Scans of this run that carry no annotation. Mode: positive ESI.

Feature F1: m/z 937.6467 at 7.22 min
87.0376 7
101.0935 5
108.0835 5
117.0855 12
137.1005 5
157.1191 9
166.1275 6
174.0667 4
175.1307 20
176.1370 11
204.1541 6
232.1149 4
233.1733 13
273.1985 4
290.1655 8
291.2168 8
320.1888 4
349.2578 5
387.2787 7
407.3065 6
483.3594 4
591.3698 4
932.6504 9
933.1455 100
933.4634 4
933.6476 59
934.1465 22
934.6412 9

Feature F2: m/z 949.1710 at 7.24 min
117.0862 42
157.1199 45
175.1337 47
186.1214 40
206.1400 21
215.1465 22
233.1772 22
244.1680 46
273.1893 30
302.2100 32
311.2112 14
331.2256 20
447.3036 25
476.3363 17
503.3232 16
505.3364 16
563.3842 41
619.4011 19
621.4247 22
679.4568 30
737.5015 27
795.5458 30
853.5692 16
921.1511 20
945.6428 100
946.1397 75
946.6541 62
947.1495 27

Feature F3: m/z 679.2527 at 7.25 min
337.1042 44
338.1069 10
365.1370 100
366.1397 26
507.7853 2
677.4258 2
677.4678 3

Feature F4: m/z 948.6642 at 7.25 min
99.0744 20
117.0866 37
157.1199 14
159.1344 11
175.1303 25
186.1232 18
233.1730 15
244.1663 19
273.1812 15
302.2083 19
313.1972 14
331.2239 17
389.2542 10
390.2602 10
447.2900 16
505.3382 18
563.3739 19
619.4024 13
621.4193 17
678.4514 10
679.4619 22
737.5006 11
795.5457 12
853.5797 19
945.6409 88
946.1393 100
946.6385 37
947.1495 24

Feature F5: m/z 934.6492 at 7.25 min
175.1311 2
233.1737 2
930.1586 2
931.6444 100
932.1445 98
932.6474 63
933.1488 30

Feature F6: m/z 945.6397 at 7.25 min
101.0919 19
117.0882 41
166.1207 13
175.1315 19
185.1134 43
186.1220 23
214.1357 12
233.1746 38
244.1675 16
273.1863 18
302.2091 22
331.2078 15
387.2380 13
389.2529 12
445.2929 14
447.3038 14
560.8925 18
563.3857 13
619.3995 12
621.4185 17
735.4756 14
737.4994 14
853.5753 15
854.5797 15
911.6172 14
943.1662 26
943.6627 17
945.6443 100

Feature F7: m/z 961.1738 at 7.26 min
83.0808 4
117.0897 11
159.1336 6
175.1280 7
177.1177 3
203.1288 4
206.1449 5
217.1899 5
267.1681 5
281.1169 3
313.7266 4
316.2060 4
331.2388 5
429.2946 4
447.2910 3
503.3212 4
563.3718 6
659.4357 4
795.5474 3
881.6236 4
892.5925 3
957.1691 7
957.6804 8
958.1924 9
958.6452 6
959.1783 4
959.6530 100
961.1651 90

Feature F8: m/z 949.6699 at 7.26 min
99.0764 13
101.0917 18
115.0709 21
117.0873 43
157.1210 24
175.1306 19
186.1244 24
215.1474 21
233.1723 34
264.1823 14
272.1796 15
273.1873 14
291.2126 14
301.2021 14
302.2081 26
302.7079 15
331.2268 24
360.2495 20
418.2890 13
563.3799 17
679.4648 22
737.5090 17
795.5527 13
921.1581 14
945.6373 74
946.1411 100
946.6470 59
947.1472 18

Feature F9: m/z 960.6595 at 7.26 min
173.0680 3
175.1315 5
185.1129 3
217.1792 4
233.1661 3
235.1544 3
262.1530 3
276.1961 3
302.2007 3
309.2089 3
445.2771 3
557.5190 3
564.3705 3
572.8542 3
621.4501 4
679.4591 3
680.4721 3
737.5156 4
795.5503 5
948.6108 6
950.2153 3
957.1724 7
957.6846 12
958.1774 9
958.2327 5
958.3788 4
958.6724 7
960.6636 100

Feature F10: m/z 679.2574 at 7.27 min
255.2349 4
269.0143 3
337.1069 32
338.1094 10
365.1366 100
366.0932 2
366.1401 21
367.1374 5
368.1427 2
424.2905 2
676.7820 2
677.5085 4

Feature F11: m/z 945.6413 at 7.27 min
99.0771 14
117.0849 16
157.1021 10
157.1195 10
175.1278 24
186.1224 14
215.1436 21
233.1758 17
235.1582 11
243.1538 13
244.1647 16
264.1829 9
273.1885 19
291.2218 10
302.2063 12
389.2493 9
418.2864 9
503.3226 15
563.3931 10
679.4222 9
735.4905 14
737.4999 8
793.5384 9
853.5880 13
911.6189 12
943.1682 10
943.6763 17
945.6434 100

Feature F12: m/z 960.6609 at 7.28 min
87.0396 3
99.0760 2
101.0915 2
115.0742 2
117.0875 2
143.1101 2
159.1333 3
175.1419 2
200.1203 2
233.1778 3
237.1123 2
272.1697 2
273.1897 3
273.2205 2
417.2528 3
447.2957 2
561.3534 6
619.3999 3
735.4924 2
796.5745 2
899.6358 2
911.6221 3
956.7122 2
957.2249 4
957.6755 5
958.1904 12
958.6902 13
960.6636 100

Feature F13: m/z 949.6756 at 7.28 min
99.0761 21
157.0995 14
175.1301 37
185.1146 20
186.1213 13
215.1446 18
233.1753 21
244.1633 13
273.1855 19
302.2045 12
331.7250 12
447.2940 12
476.3299 15
505.3325 12
563.3801 17
619.4019 14
677.4476 12
735.4838 19
737.5056 18
738.5006 13
793.5306 14
795.5405 16
853.5905 20
945.6404 97
946.1409 95
946.6496 100
947.1481 36
947.6371 14

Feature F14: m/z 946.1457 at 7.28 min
99.0746 13
115.0712 13
117.0886 11
175.1315 13
185.1119 12
186.1243 16
200.1209 10
206.1402 11
233.1702 19
235.1623 13
244.1656 14
255.1538 10
264.1781 11
273.1872 20
291.2100 10
387.2346 11
445.2766 14
447.2972 14
561.3619 12
621.4163 13
677.4423 13
679.4681 17
735.4869 13
737.5039 19
795.5394 13
943.1788 14
943.6625 11
946.1396 100

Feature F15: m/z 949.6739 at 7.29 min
87.0399 11
99.0758 20
117.0856 12
159.1338 11
175.1312 36
186.1202 14
214.1389 10
215.1415 13
233.1750 13
235.1609 16
244.1647 25
273.1869 26
291.2176 12
302.2077 23
331.2317 12
360.2522 16
389.2656 11
447.2903 10
563.3729 11
619.4077 12
679.4561 16
735.4833 10
737.4937 11
945.6407 85
946.1400 100
946.6418 42
947.1484 20
947.6415 12

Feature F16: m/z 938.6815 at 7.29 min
87.0398 33
99.0735 19
101.0903 23
115.0727 43
117.0879 64
137.1032 22
157.1210 93
166.1266 58
175.1297 36
195.1475 32
204.1466 20
224.1665 17
233.1743 100
244.1670 15
262.1959 39
291.2159 69
320.2370 35
329.7477 17
349.2573 54
378.2802 22
407.3017 22
465.3386 18
475.2899 18
541.3979 23
592.3765 17
657.4701 21
765.4772 16
911.6278 16

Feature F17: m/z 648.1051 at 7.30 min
99.0767 7
133.0955 3
137.1041 4
145.0355 3
155.0725 5
158.1245 6
175.1112 3
175.1283 4
193.7719 11
213.1196 4
233.1722 4
249.0649 6
261.1357 5
267.1789 3
328.1796 4
337.1050 100
338.1093 13
339.0916 4
365.1488 3
371.2412 3
407.2717 3
503.3154 3
524.3596 3
563.3722 3
597.9952 3
619.4019 3
645.5093 4
648.1041 51

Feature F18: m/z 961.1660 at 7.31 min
87.0401 2
99.0748 2
117.0892 2
157.1227 3
175.1312 2
177.1238 2
186.1232 2
215.1425 1
233.1720 2
302.2014 1
371.2371 1
389.2430 2
447.3202 1
505.3556 2
563.3723 2
621.4299 2
677.4498 2
737.4951 3
795.5458 3
924.1201 2
957.1786 2
957.6972 4
958.1879 8
958.5813 2
958.6762 8
959.2003 7
959.6564 40
961.1658 100

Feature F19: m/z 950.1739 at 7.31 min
99.0767 19
101.0941 20
117.0871 33
157.1038 14
175.1327 29
186.1234 21
206.1372 13
215.1461 24
233.1701 13
244.1652 14
272.1807 13
273.1867 42
331.2285 16
389.2558 21
445.2797 13
505.3387 19
619.4020 12
621.4175 13
679.4621 20
793.5262 13
795.5495 26
853.5804 17
911.6276 21
945.6420 27
946.1425 100
946.6451 54
947.1399 20
947.6537 14

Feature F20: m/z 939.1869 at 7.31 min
87.0415 31
99.0770 37
101.0908 41
108.0801 50
115.0721 35
117.0865 67
137.1064 61
157.1246 45
159.1333 34
166.1233 28
173.1104 25
175.1311 87
195.1496 28
215.1509 20
217.1787 20
229.1398 22
233.1751 100
234.1761 23
262.1920 36
271.1947 19
290.1560 19
291.2191 100
300.2225 22
309.2224 39
316.1967 20
320.2386 50
349.2642 30
387.2856 30

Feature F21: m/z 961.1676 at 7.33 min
99.0833 1
157.1060 1
244.1627 1
302.2066 1
360.2463 1
415.0366 1
429.0938 1
447.2960 2
505.3286 1
563.3808 1
621.4155 1
622.4217 1
679.4695 1
737.5150 2
795.5507 1
796.5533 2
851.5609 1
853.5665 1
911.6294 1
957.1722 1
957.5358 1
957.6660 1
958.1906 7
958.6862 13
959.1887 4
959.4274 1
959.6577 15
961.1646 100

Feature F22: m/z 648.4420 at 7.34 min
108.0826 4
117.0882 3
157.1179 3
175.1290 6
194.1030 6
203.0936 3
204.1509 3
213.7822 3
233.1709 4
247.0490 3
267.1772 8
333.2013 3
337.1049 100
337.1676 3
338.1107 17
362.2421 3
371.2408 3
380.2550 4
409.2732 3
446.2716 3
467.3095 4
505.3523 3
563.3678 4
619.4026 4
621.4071 4
645.4658 3
648.4402 71

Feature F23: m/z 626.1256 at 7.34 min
87.0387 4
99.0774 5
108.0815 13
115.0707 6
117.0880 18
137.1051 5
157.1222 4
166.1276 2
175.1312 15
195.1466 4
228.9109 3
233.1735 8
245.9373 5
246.9180 2
247.9339 3
251.1826 3
267.9400 3
287.9463 3
290.9320 4
367.2668 3
393.9642 3
477.9865 3
483.3554 3
541.0096 5
559.0198 4
622.0320 12
623.0318 100
624.0306 18

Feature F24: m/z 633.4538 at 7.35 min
81.0245 15
87.0396 27
99.0768 22
101.0919 15
108.0819 99
115.0720 34
117.0879 100
118.0908 16
137.1049 37
157.1184 31
166.1250 69
175.1320 59
185.1106 16
186.1215 34
195.1476 25
195.8016 58
215.1473 84
224.1714 22
233.1747 70
243.1568 18
244.1621 21
291.2127 25
302.2068 15
389.2508 34
447.2937 27
505.3453 20
563.3713 21
621.4163 16

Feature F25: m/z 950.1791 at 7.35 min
99.0781 26
101.0926 37
115.0721 33
117.0877 66
157.1196 29
175.1288 28
186.1249 35
215.1445 27
233.1756 50
244.1646 65
273.1867 85
302.2086 77
331.2306 42
389.2555 53
447.2978 45
505.3487 34
563.3845 64
621.4168 63
622.4194 28
679.4619 66
737.5019 94
795.5439 63
796.5549 28
853.5874 47
911.6331 33
945.6434 38
946.1398 100
946.6403 47

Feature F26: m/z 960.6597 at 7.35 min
99.0748 1
101.0908 1
191.0264 1
272.1866 1
331.2100 1
389.2465 2
447.2835 2
448.2968 2
505.3447 1
563.3777 3
621.3754 1
661.7507 1
677.4214 1
679.4682 2
737.5049 2
738.5015 2
795.5332 2
796.5421 1
853.6001 1
854.5668 1
911.6500 2
912.6297 1
957.7037 1
958.1179 1
958.1905 5
958.6844 6
958.8608 1
960.6625 100

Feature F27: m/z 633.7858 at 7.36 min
81.0257 36
87.0397 36
99.0786 56
101.0918 27
108.0827 100
115.0706 24
117.0881 68
137.1025 65
157.1185 30
166.1255 47
175.1305 86
186.1223 36
195.1480 35
195.8048 49
196.1354 23
215.1485 51
233.1732 69
235.1606 24
244.1638 36
253.8485 24
279.1939 18
302.7155 21
389.2491 39
447.2982 24
485.3410 18
505.3358 37
506.3417 22
563.3694 18

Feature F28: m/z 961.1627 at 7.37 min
176.9821 1
273.1841 1
302.2101 1
389.2514 1
445.2766 1
447.2995 1
505.3297 2
563.3770 3
619.4066 1
621.4193 2
622.4313 1
679.4594 2
680.4575 1
737.5061 1
795.5414 1
795.5913 1
796.5390 1
853.5963 1
854.5959 1
911.6145 1
912.6216 1
958.1910 4
958.6847 4
959.1019 1
959.1873 3
959.4276 1
959.6534 8
961.1665 100

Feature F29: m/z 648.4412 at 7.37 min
87.0394 3
117.0856 6
157.1210 4
159.1308 2
175.1304 5
193.7746 5
194.7670 2
195.1457 2
199.0238 2
203.0878 3
233.1743 3
247.0469 2
267.1764 2
273.1893 2
337.1060 50
338.1052 12
365.1413 2
367.1426 3
415.7488 2
417.2511 2
447.2831 3
466.4052 2
495.3240 2
505.3324 4
525.3543 2
563.3687 3
622.4313 3
648.4406 100

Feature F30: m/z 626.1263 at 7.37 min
87.0387 8
99.0750 4
108.0818 19
115.0719 6
117.0882 32
118.0907 3
137.1035 7
157.1188 4
166.1260 9
175.1306 19
195.1497 3
204.1535 3
212.9140 3
233.1748 15
234.1798 3
243.9423 3
245.9374 4
246.9204 3
247.9319 3
290.9253 3
291.2164 5
349.2585 3
425.3123 4
540.0051 3
541.0078 6
622.0244 13
623.0328 100
624.0306 24

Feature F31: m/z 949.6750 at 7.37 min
99.0767 30
101.0908 42
117.0885 88
157.1203 27
175.1312 74
186.1224 33
215.1433 45
233.1753 28
244.1659 64
273.1873 84
302.2086 100
313.1989 31
331.2317 26
360.2505 27
389.2502 44
418.2945 34
447.3059 51
505.3355 52
563.3786 56
621.4199 88
679.4584 75
737.4986 63
738.5021 37
795.5419 54
853.5858 51
911.6216 26
945.6441 38
946.1420 80

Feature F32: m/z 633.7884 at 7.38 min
81.0269 28
87.0411 34
99.0745 22
101.0918 22
108.0821 91
115.0716 47
117.0870 100
137.1037 79
157.1207 37
166.1255 77
175.1310 84
186.1226 69
195.1480 42
195.8055 51
204.1526 31
206.1378 24
215.1448 59
233.1769 69
234.8322 31
244.1647 33
253.8461 31
273.1862 55
291.2161 39
427.3018 24
447.2934 44
505.3356 34
563.3824 27
621.4163 26

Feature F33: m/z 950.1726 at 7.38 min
99.0761 30
101.0928 37
117.0872 65
157.1187 36
175.1299 46
186.1250 50
215.1445 51
233.1749 50
244.1632 53
273.1862 100
302.2101 75
302.7080 32
331.2272 55
389.2661 41
447.2956 67
505.3322 75
563.3741 54
621.4197 72
679.4573 74
680.4666 34
737.5053 77
738.5051 29
795.5457 85
853.5831 60
854.5961 31
911.6314 39
946.1417 42
946.6453 32

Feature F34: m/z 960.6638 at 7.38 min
99.0756 1
117.0885 1
159.1342 1
329.1946 1
331.2144 1
389.2521 1
447.2865 1
505.3375 1
563.3786 2
621.4100 2
621.4667 1
679.4622 2
680.4581 1
737.5052 1
738.4814 1
793.5246 1
795.5365 1
796.5397 2
853.5811 2
911.6362 1
912.6017 1
921.6517 1
957.6564 1
957.7285 1
958.1951 4
958.6823 5
958.9089 1
960.6641 100

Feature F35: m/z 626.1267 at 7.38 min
87.0393 11
99.0771 5
108.0817 9
115.0709 7
117.0874 18
137.1031 7
157.1208 5
166.1258 6
175.1301 15
195.1449 3
224.1688 3
227.9232 3
233.1742 9
243.9382 3
245.9376 6
247.9322 5
267.9391 4
290.9305 3
291.2200 5
457.0028 3
477.0029 4
478.9913 3
540.0015 3
541.0096 9
559.0145 3
622.0278 13
623.0314 100
624.0326 17

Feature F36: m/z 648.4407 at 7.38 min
99.0757 3
117.0884 9
137.1000 4
166.1240 4
174.0714 3
175.0684 2
175.1294 4
233.1419 3
233.1719 2
248.1589 3
249.0631 2
251.0621 2
261.1387 3
267.1696 2
290.1526 2
291.1588 2
306.2087 3
320.1818 2
337.1041 67
338.1072 8
339.1086 3
472.7793 2
496.3313 2
505.3265 3
621.4166 4
645.9630 2
646.4532 2
648.4413 100

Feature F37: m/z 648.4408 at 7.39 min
87.0402 2
99.0765 3
101.0917 2
117.0871 5
137.0998 1
159.1370 2
166.1274 4
175.1337 5
186.1218 1
193.7711 2
194.1016 1
209.0274 1
215.1486 2
233.1704 2
267.1792 2
286.8645 1
290.1559 1
291.1822 2
329.1843 2
337.1048 45
338.1096 4
357.2003 1
389.2491 2
438.2937 2
447.2932 2
541.3947 1
621.4291 2
648.4418 100

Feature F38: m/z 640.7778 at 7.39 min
99.0749 40
108.0821 38
117.0862 45
175.1319 44
186.1231 79
233.1740 41
244.1627 52
247.8310 54
267.1733 65
273.1890 35
302.2108 62
305.8750 40
325.2001 47
337.1027 58
371.2435 47
380.2451 46
389.2489 76
409.2718 92
409.7567 41
429.2810 37
429.7903 39
438.2852 53
447.2923 100
448.2992 38
467.3129 69
496.3271 50
563.3685 38
574.3967 34

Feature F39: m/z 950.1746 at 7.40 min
87.0380 35
99.0761 41
101.0911 41
117.0875 61
157.1171 65
159.1367 32
175.1318 48
186.1242 40
215.1454 56
233.1751 46
244.1657 88
273.1874 76
302.2068 79
331.2218 55
360.2508 41
360.7516 38
389.2693 55
447.2941 72
505.3407 70
563.3788 69
621.4182 66
622.4165 33
679.4601 100
737.5034 91
738.5066 38
795.5434 70
853.5829 73
911.6209 38

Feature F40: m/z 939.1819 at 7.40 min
87.0383 18
99.0756 32
101.0932 29
108.0817 33
115.0730 35
117.0864 100
137.1038 38
157.1204 39
166.1246 27
175.1327 75
195.1458 17
204.1530 38
215.1658 16
224.1726 19
231.1584 23
233.1757 98
234.1822 16
262.1959 73
262.7063 19
291.2170 59
320.2418 40
349.2576 40
349.7656 16
367.2695 14
407.3041 26
416.8061 19
541.4028 16
599.4410 22

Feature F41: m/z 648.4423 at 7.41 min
87.0373 2
99.0754 2
108.0825 2
115.0738 2
117.0877 6
137.1032 3
174.0666 1
175.1273 3
203.0879 1
204.1534 1
213.1218 1
215.1407 1
233.1742 2
244.1654 2
247.8303 1
291.2138 2
337.1044 43
338.1070 7
386.2273 1
389.2521 2
444.7672 1
447.3027 2
467.2992 1
502.3120 1
561.3775 1
563.3813 2
621.4150 1
648.4410 100

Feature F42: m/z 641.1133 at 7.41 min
99.0774 34
117.0874 65
186.1228 32
215.1500 38
233.1758 35
244.1637 33
247.8305 52
267.1770 86
273.1880 38
325.2031 74
331.2285 28
337.1030 59
371.2373 32
380.2473 80
380.7490 58
389.2495 60
409.2693 68
438.2924 100
438.7927 50
447.2925 62
467.3084 64
467.7997 39
496.3269 34
496.8406 26
525.3481 39
554.3774 27
563.3802 57
639.5189 35

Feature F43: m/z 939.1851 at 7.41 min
87.0385 44
99.0759 42
101.0886 16
108.0825 34
115.0732 40
117.0868 93
137.1003 15
157.1198 45
159.1351 35
166.1258 14
175.1317 100
195.1434 25
204.1550 43
224.1683 14
233.1743 86
262.1940 62
271.1943 11
273.2096 13
291.2182 43
291.7153 13
320.2418 17
349.2598 25
358.2601 21
378.7854 11
407.3011 21
425.3185 17
541.3882 12
599.4377 18

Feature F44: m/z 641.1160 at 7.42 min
81.0258 41
99.0751 62
101.0930 47
117.0857 57
186.1236 90
215.1466 61
228.8163 80
247.8291 95
248.1628 49
267.1776 47
273.1858 65
302.2056 53
306.2101 36
325.1991 57
337.1046 51
380.2456 65
389.2532 39
409.2677 100
409.7718 44
438.2884 47
438.7893 57
447.2914 78
467.3046 97
467.8083 46
468.3118 37
496.3322 42
496.8329 46
505.3365 48

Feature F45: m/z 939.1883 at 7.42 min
87.0387 10
99.0760 26
101.0918 32
108.0821 17
115.0717 37
117.0876 72
137.1027 17
157.1183 26
159.1359 33
166.1252 18
173.1163 14
175.1299 65
195.1438 15
204.1544 31
224.1686 13
233.1728 100
262.1945 55
291.2168 63
292.2171 14
309.2272 15
320.2407 18
320.7388 16
349.2583 24
349.2865 12
358.2700 10
581.4211 10
599.4326 10
657.4761 15

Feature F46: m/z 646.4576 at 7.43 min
108.0809 7
117.0858 13
133.0872 6
175.1357 7
193.7714 8
209.0288 9
213.1221 7
213.7871 7
232.1080 16
233.1763 8
234.1801 6
247.8253 10
249.0589 8
252.1548 8
267.1799 8
305.8659 8
331.2004 10
337.1046 100
344.9056 7
359.2140 7
389.2530 15
438.2756 6
447.2949 10
467.8056 7
505.3315 12
598.3164 7
609.7743 6
621.4110 7

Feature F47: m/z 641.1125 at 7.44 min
99.0763 52
115.0733 23
117.0874 45
157.1002 35
186.1225 30
215.1419 39
228.8198 22
233.1734 26
247.8295 100
248.1674 35
267.1759 57
286.8602 32
325.2021 38
337.0999 24
380.2472 54
389.2504 48
409.2644 45
438.2899 53
447.2958 47
467.3044 40
467.8073 49
496.3269 46
496.8299 40
505.3332 25
525.3480 30
525.8473 23
563.3806 26
621.4238 24

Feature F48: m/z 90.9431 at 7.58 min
86.9994 100
87.9996 76
88.0204 69
90.9418 15

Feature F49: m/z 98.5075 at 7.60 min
77.9922 19
86.0033 11
86.9996 66
87.9977 19
90.9421 13
90.9851 7
96.0053 100
97.0073 10

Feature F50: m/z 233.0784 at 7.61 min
84.9160 6
105.0309 17
113.9593 8
114.9752 3
146.8872 5
150.9281 3
159.9709 4
162.0496 3
163.0744 4
168.9332 3
170.9220 4
174.8951 4
186.9625 4
189.0432 4
190.9277 3
191.9615 4
197.0161 8
200.0218 5
203.9415 3
204.9699 3
205.8838 3
209.0332 3
209.0635 23
211.9224 5
219.9298 4
225.0614 3
228.9615 4
233.0782 100

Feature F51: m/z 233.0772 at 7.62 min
98.9678 4
105.0278 24
113.9671 7
120.0001 5
130.0043 7
131.0784 9
131.9723 7
138.9877 10
144.8867 4
144.9552 4
145.0264 4
154.9886 7
160.9872 5
164.9820 7
165.9937 5
192.9529 5
197.0130 4
208.9432 4
209.9215 4
210.9370 6
211.0339 7
215.0246 14
216.0286 5
221.8862 5
227.9325 6
228.9263 6
229.9392 5
233.0793 100

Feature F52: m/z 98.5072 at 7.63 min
86.9984 100
87.9998 5
96.0040 28
97.0021 7

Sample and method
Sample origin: Homo sapiens
MS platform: maXis
This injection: material: skin; clinical group: healthy
Study: DrugMetabolism
